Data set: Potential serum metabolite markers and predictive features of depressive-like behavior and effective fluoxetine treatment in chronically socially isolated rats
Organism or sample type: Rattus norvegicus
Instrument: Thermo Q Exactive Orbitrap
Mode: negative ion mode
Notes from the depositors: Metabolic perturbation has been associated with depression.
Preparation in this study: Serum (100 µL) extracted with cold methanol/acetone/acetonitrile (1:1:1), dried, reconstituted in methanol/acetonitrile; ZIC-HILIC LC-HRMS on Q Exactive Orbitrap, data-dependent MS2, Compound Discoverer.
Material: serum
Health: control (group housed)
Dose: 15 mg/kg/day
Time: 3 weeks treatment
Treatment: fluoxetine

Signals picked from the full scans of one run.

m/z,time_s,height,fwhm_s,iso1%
89.0474,1114,6.3e4,83,-
129.0570,1118,3.0e5,76,-
260.1362,1118,1.8e4,13,-
324.9238,1118,1.7e4,153,-
207.9318,1118,9.8e3,113,-
191.8558,1118,9.5e3,43,-
61.9883,1121,4.8e5,33,-
88.0412,1121,9.9e3,116,-
160.0229,1124,1.2e4,143,-
71.0139,1128,8.4e4,56,-
337.0129,1128,9.6e3,119,-
162.8401,1134,3.1e5,40,-
112.9913,1134,1.8e4,17,-
87.0207,1134,8.4e3,63,-
129.0206,1138,2.4e4,37,-
68.9958,1138,1.7e4,43,-
164.0728,1138,1.5e4,70,-
118.9054,1141,2.6e5,50,-
116.9085,1141,2.5e5,60,-
136.8643,1141,1.7e5,512,-
164.8919,1141,1.4e4,116,-
103.0411,1144,4.5e5,469,-
146.9398,1144,3.0e5,143,-
101.0254,1144,2.9e5,60,-
122.0261,1144,1.4e5,684,-
73.9707,1144,8.3e4,202,-
84.9912,1144,3.8e4,219,-
114.9912,1144,2.1e4,241,-
148.0450,1144,1.7e4,27,-
384.9353,1144,1.3e4,66,-
170.9452,1144,1.3e4,156,-
306.9191,1144,1.1e4,60,-
173.9634,1144,1.1e4,63,-
75.0090,1148,3.8e5,70,-
120.9025,1148,7.8e4,152,-
243.9681,1148,4.1e4,179,-
89.0341,1148,3.9e4,33,-
77.0157,1148,1.5e4,56,-
86.0253,1148,9.5e3,505,-
129.0570,1151,2.9e5,66,-
71.0139,1151,7.6e4,189,-
89.0480,1151,5.1e4,43,-
89.0156,1151,3.0e4,63,-
262.9109,1151,9.4e3,40,-
238.9498,1154,1.5e4,89,-
187.0088,1154,1.0e4,36,-
232.9756,1158,1.8e4,63,-
94.0395,1158,1.3e4,558,-
247.8717,1158,1.0e4,73,-
116.9085,1161,2.3e5,10,-
89.0025,1161,6.6e4,40,-
129.0206,1161,3.2e4,20,-
346.9682,1161,9.9e3,80,-
115.0414,1164,9.2e4,616,-
89.0346,1164,4.0e4,33,-
368.9501,1164,8.4e3,139,-
61.9882,1167,4.3e5,30,-
292.9866,1167,2.2e4,159,-
224.0781,1167,1.2e4,109,-
300.9626,1167,9.3e3,109,-
89.0467,1171,5.1e4,23,-
104.0446,1171,2.5e4,787,-
77.0157,1171,1.5e4,56,-
256.9367,1174,1.5e4,139,-
302.9419,1177,1.1e4,132,-
116.9085,1181,2.5e5,66,-
248.9606,1181,3.7e4,215,-
160.8430,1184,3.7e5,119,-
118.9054,1184,2.3e5,30,-
86.0002,1184,1.4e5,20,-
137.0255,1184,7.7e4,826,-
238.9319,1184,1.2e4,116,-
88.9889,1184,9.3e3,146,-
386.8410,1184,8.5e3,56,-
215.0105,1184,8.3e3,113,-
61.9882,1187,4.6e5,93,-
203.9372,1194,2.6e4,621,-
398.9830,1194,9.1e3,73,-
89.0225,1197,2.9e5,69,-
286.9696,1201,5.0e4,66,-
174.9476,1201,2.3e4,30,-
149.0254,1201,2.0e4,96,-
174.9635,1201,1.9e4,40,-
130.8763,1201,1.3e4,50,-
174.8658,1201,1.1e4,36,-
386.8942,1201,1.0e4,33,-
388.8739,1201,9.7e3,46,-
89.0027,1204,5.4e4,60,-
320.8862,1204,5.0e4,43,-
172.8686,1204,4.9e4,99,-
180.9005,1204,2.9e4,459,-
318.9069,1204,1.7e4,50,-
310.9309,1204,1.7e4,53,-
354.9570,1204,1.6e4,60,-
182.9467,1204,1.1e4,33,-
484.9145,1204,8.9e3,46,-
460.9533,1204,8.8e3,43,-
218.9827,1207,2.5e5,43,5
91.0293,1207,1.9e5,33,-
304.9139,1207,1.1e5,26,-
126.8823,1207,1.0e5,169,-
118.9675,1207,1.0e5,33,-
178.9498,1207,9.4e4,36,7
188.9725,1207,8.4e4,40,-
242.9435,1207,8.0e4,40,-
164.9281,1207,6.2e4,40,-
348.9401,1207,4.7e4,26,-
372.9011,1207,2.5e4,30,-
416.9275,1207,2.3e4,26,-
129.0206,1207,2.3e4,40,-
182.8973,1207,1.5e4,33,-
235.9727,1207,1.3e4,63,-
478.8980,1207,1.0e4,23,-
434.8717,1207,9.4e3,20,-
452.9226,1207,8.4e3,106,-
146.9624,1210,4.2e5,36,3
86.0002,1210,1.2e5,23,-
170.8718,1210,7.3e4,103,-
197.8905,1210,2.1e4,202,-
208.9540,1210,1.4e4,83,-
192.9334,1210,1.2e4,435,-
221.9927,1210,9.4e3,36,-
318.9293,1210,9.3e3,23,-
126.9374,1214,4.4e5,23,-
75.0090,1214,3.7e5,103,-
128.8794,1214,5.8e4,196,-
191.9471,1214,2.9e4,46,-
197.0229,1214,1.4e4,33,-
392.9663,1214,1.4e4,36,-
101.0254,1217,2.0e5,30,-
89.0151,1217,4.3e4,43,-
263.0084,1217,3.3e4,63,-
166.9253,1217,2.0e4,26,-
130.9667,1217,1.6e4,36,-
177.9531,1217,8.4e3,40,-
160.8430,1227,3.5e5,20,-
89.0480,1227,4.9e4,36,-
86.0002,1230,1.1e5,13,-
144.9444,1230,2.5e4,488,-
330.9958,1230,1.9e4,53,-
129.0205,1230,1.8e4,20,-
95.0258,1234,1.4e4,428,-
378.9185,1234,8.3e3,50,-
89.0022,1237,4.7e4,13,-
112.9838,1237,1.5e4,23,-
112.9910,1237,1.4e4,30,-
121.0421,1237,1.1e4,298,-
78.9191,1237,9.0e3,502,-
129.0569,1240,2.8e5,10,-
135.0310,1240,3.0e4,23,-
122.0342,1244,1.2e4,73,-
245.8746,1244,8.2e3,235,-
116.9085,1247,2.6e5,37,-
91.0293,1247,2.0e5,33,-
216.8944,1247,2.9e4,373,-
103.9531,1247,1.2e4,478,-
123.0294,1247,1.1e4,318,-
160.8430,1250,4.3e5,23,-
118.9054,1250,2.3e5,17,-
101.0254,1250,1.7e5,76,-
89.0361,1250,3.7e4,27,-
84.9912,1250,3.6e4,350,-
123.9477,1254,2.2e4,323,-
129.0206,1254,2.1e4,50,-
126.9063,1254,1.4e4,70,-
136.0415,1254,1.3e4,283,-
129.0400,1254,9.6e3,109,-
129.9609,1254,8.6e3,50,-
129.0570,1257,2.8e5,23,-
214.8976,1257,4.2e4,459,-
334.8797,1257,1.5e4,303,-
121.0308,1260,1.2e5,379,-
135.0311,1260,3.2e4,333,-
84.9436,1260,1.6e4,624,-
77.0157,1260,1.4e4,60,-
160.8431,1264,4.8e5,30,-
162.8401,1264,4.6e5,129,-
89.0160,1264,3.9e4,30,-
112.9829,1264,1.8e4,96,-
171.1036,1264,1.5e4,189,-
89.0419,1264,1.3e4,100,-
230.9971,1264,9.8e3,76,-
178.9212,1267,9.5e4,459,-
243.9680,1267,3.3e4,223,-
68.9958,1267,1.9e4,376,-
86.0002,1270,1.3e5,23,-
116.9085,1277,2.4e5,46,-
112.9907,1277,2.6e4,47,-
77.0157,1287,1.4e4,46,-
121.0723,1287,9.8e3,83,-
86.0002,1290,1.2e5,13,-
89.0028,1290,5.2e4,20,-
204.0486,1290,1.0e4,73,-
185.0131,1290,9.4e3,20,-
118.0605,1290,8.8e3,176,-
129.0571,1293,3.0e5,36,-
118.9054,1293,2.5e5,53,-
89.0150,1293,4.1e4,23,-
122.8996,1293,1.0e4,343,-
89.0476,1297,5.1e4,20,-
134.8663,1303,4.2e5,509,-
146.9398,1303,3.6e5,272,-
235.9263,1303,2.1e5,13,-
102.9499,1303,1.1e5,518,-
336.8587,1303,4.4e4,489,-
207.9318,1303,4.0e4,17,-
90.9341,1303,2.6e4,26,-
98.9078,1303,2.0e4,13,-
233.9306,1303,1.6e4,23,-
338.8584,1303,1.3e4,27,-
103.9212,1303,8.3e3,90,-
160.8430,1307,4.8e5,20,-
129.0570,1310,2.5e5,17,-
86.0002,1310,1.1e5,23,-
89.0157,1310,3.0e4,17,-
75.0091,1313,3.4e5,23,-
128.9342,1323,3.3e5,23,-
89.0475,1323,5.6e4,33,-
204.9446,1327,2.8e4,469,-
178.9784,1327,2.0e4,202,-
160.8430,1330,5.2e5,30,-
86.0002,1330,1.1e5,30,-
180.9183,1330,3.2e4,459,-
141.0569,1330,9.1e3,73,-
89.0027,1333,5.2e4,60,-
346.9681,1333,1.0e4,57,-
116.9299,1340,1.4e5,60,-
71.0139,1340,6.0e4,63,-
89.0032,1340,4.5e4,47,-
89.0356,1343,2.7e4,20,-
89.0411,1343,1.0e4,36,-
116.9084,1347,2.5e5,13,-
89.0159,1347,4.0e4,47,-
89.0142,1347,2.4e4,26,-
128.0543,1347,1.1e4,183,-
118.0312,1347,9.0e3,40,-
61.9883,1350,4.4e5,67,-
118.9054,1350,2.4e5,23,-
164.8370,1350,1.6e5,163,-
188.9339,1350,5.1e4,508,-
159.8705,1350,2.4e4,156,-
77.0157,1350,1.3e4,37,-
129.0570,1353,2.8e5,56,-
89.0222,1353,2.5e5,60,-
83.0255,1353,7.1e4,90,-
89.0345,1353,3.8e4,60,-
138.8613,1353,2.6e4,335,-
112.9827,1353,1.9e4,43,-
221.0127,1353,1.0e4,276,-
118.9056,1357,2.3e5,30,-
187.0427,1357,2.2e4,360,-
176.8441,1360,9.9e3,130,-
88.9888,1360,9.5e3,133,-
152.0363,1360,8.3e3,93,-
112.9907,1363,1.5e4,103,-
160.8430,1367,5.5e5,113,-
101.0254,1367,1.4e5,234,-
73.9707,1367,7.3e4,197,-
163.8406,1367,1.5e4,140,-
180.8796,1367,9.1e3,156,-
116.9085,1370,2.5e5,30,-
90.0195,1370,6.3e4,924,-
89.0480,1377,5.0e4,23,-
234.9549,1377,1.5e4,316,-
89.0115,1377,1.0e4,47,-
112.9836,1387,1.7e4,33,-
229.9526,1387,1.3e4,180,-
337.0128,1387,1.2e4,80,-
221.1550,1387,9.2e3,23,-
61.9882,1390,4.7e5,63,-
75.0089,1390,3.4e5,17,-
89.0472,1390,5.3e4,67,-
89.0020,1390,4.1e4,27,-
240.9469,1390,9.6e3,96,-
129.0571,1393,2.7e5,57,-
116.9085,1393,2.6e5,20,-
130.9312,1393,6.4e4,682,-
118.9054,1396,2.6e5,30,-
92.9756,1396,1.2e5,701,-
120.9025,1396,8.7e4,262,-
82.9464,1396,2.5e4,498,-
129.0319,1396,1.2e4,33,-
128.0462,1400,2.7e4,637,-
129.0206,1400,2.0e4,37,-
112.9911,1400,1.7e4,120,-
300.9626,1400,1.1e4,30,-
141.9137,1400,8.6e3,146,-
132.0759,1400,8.4e3,200,-
161.8436,1410,2.0e4,116,-
129.0206,1410,2.0e4,33,-
89.0426,1410,1.6e4,30,-
269.0254,1410,1.3e4,120,-
121.9145,1410,8.9e3,37,-
75.0090,1413,3.5e5,73,-
116.9085,1413,2.5e5,30,-
89.0338,1413,4.6e4,23,-
145.0518,1413,4.3e4,70,-
89.0159,1413,3.5e4,57,-
89.0169,1413,2.8e4,27,-
116.9299,1417,1.5e5,117,-
191.9294,1417,1.6e4,127,-
129.9608,1417,8.7e3,180,-
99.9267,1417,8.6e3,170,-
89.0026,1420,5.9e4,87,-
89.0357,1420,2.1e4,13,-
61.9883,1426,4.5e5,27,-
206.9732,1426,1.8e4,156,-
112.9832,1426,1.6e4,146,-
71.0139,1430,5.5e4,164,-
86.0002,1433,1.2e5,37,-
169.0879,1433,9.8e3,70,-
89.0036,1436,3.3e4,30,-
89.0139,1436,2.9e4,27,-
116.9085,1440,2.4e5,53,-
191.9332,1440,2.6e4,246,-
292.9866,1440,1.7e4,253,-
360.9740,1440,1.0e4,83,-
91.0293,1443,1.9e5,73,-
89.0344,1443,4.2e4,13,-
72.9932,1447,3.4e4,295,-
88.9888,1447,1.0e4,30,-
89.0210,1450,8.6e4,23,-
89.0473,1450,5.5e4,77,-
94.9728,1450,4.1e4,678,-
89.0419,1450,1.3e4,70,-
258.9157,1453,2.8e4,310,-
226.8862,1453,2.3e4,30,-
324.9239,1453,2.2e4,83,-
326.9033,1453,1.4e4,110,-
302.9419,1453,1.1e4,114,-
162.0206,1453,9.0e3,80,-
186.9153,1456,3.8e4,30,-
222.8917,1456,3.8e4,33,-
136.8733,1456,3.2e4,33,-
134.8764,1456,2.5e4,40,-
178.8659,1456,2.3e4,37,-
138.8702,1456,1.3e4,27,-
386.8410,1456,9.6e3,67,-
88.9889,1456,8.4e3,127,-
198.9233,1460,3.4e4,30,-
180.8629,1460,3.4e4,33,-
154.9340,1460,3.3e4,30,-
188.9124,1460,3.3e4,33,-
129.0207,1460,2.3e4,130,-
199.8503,1460,2.0e4,47,-
200.9202,1460,2.0e4,33,-
207.9191,1460,1.5e4,124,-
202.9191,1460,1.4e4,27,-
110.9443,1460,1.3e4,23,-
158.9295,1460,1.1e4,37,-
170.8342,1463,4.8e5,43,6
168.8372,1463,3.2e5,47,-
174.8296,1463,1.0e5,43,-
117.0571,1463,9.5e4,341,-
188.9499,1463,7.7e4,509,-
145.0518,1463,4.3e4,154,-
197.8528,1463,4.0e4,40,-
193.8401,1463,3.1e4,33,-
195.8558,1463,3.0e4,47,-
191.8433,1463,2.0e4,47,-
156.9306,1463,1.6e4,30,-
256.9367,1463,1.5e4,297,-
190.9110,1463,1.4e4,30,-
182.8603,1463,1.2e4,27,-
61.9882,1466,4.5e5,27,-
144.9605,1466,5.1e4,360,-
224.8887,1466,4.2e4,33,-
176.8270,1466,3.5e4,50,-
138.8613,1466,2.3e4,181,-
112.9838,1466,1.2e4,80,-
201.8487,1466,9.4e3,33,-
146.9398,1470,3.1e5,84,3
89.0225,1470,2.3e5,94,-
195.8377,1470,1.2e4,40,-
121.9145,1470,8.5e3,20,-
129.0570,1473,2.6e5,70,-
77.0156,1473,1.4e4,37,-
228.8840,1473,8.8e3,37,-
75.0090,1480,3.2e5,30,-
91.0015,1480,1.5e4,30,-
116.9085,1483,2.0e5,74,-
118.9054,1483,1.9e5,60,-
86.0002,1483,1.6e5,43,-
128.0366,1483,1.0e5,124,-
83.0255,1483,7.8e4,70,-
120.9025,1483,6.6e4,17,-
89.0038,1483,3.4e4,13,-
89.0478,1486,3.3e4,20,-
241.9164,1486,1.5e4,200,-
232.9756,1490,1.6e4,323,-
77.0155,1493,1.4e4,24,-
120.9025,1497,5.9e4,17,-
89.0027,1497,5.1e4,34,-
352.8534,1497,1.2e4,57,-
89.0224,1500,2.0e5,100,-
77.0155,1503,1.2e4,23,-
75.0090,1510,3.1e5,40,-
180.9246,1510,8.4e3,117,-
144.9444,1513,1.5e4,40,-
61.9883,1517,5.0e5,70,-
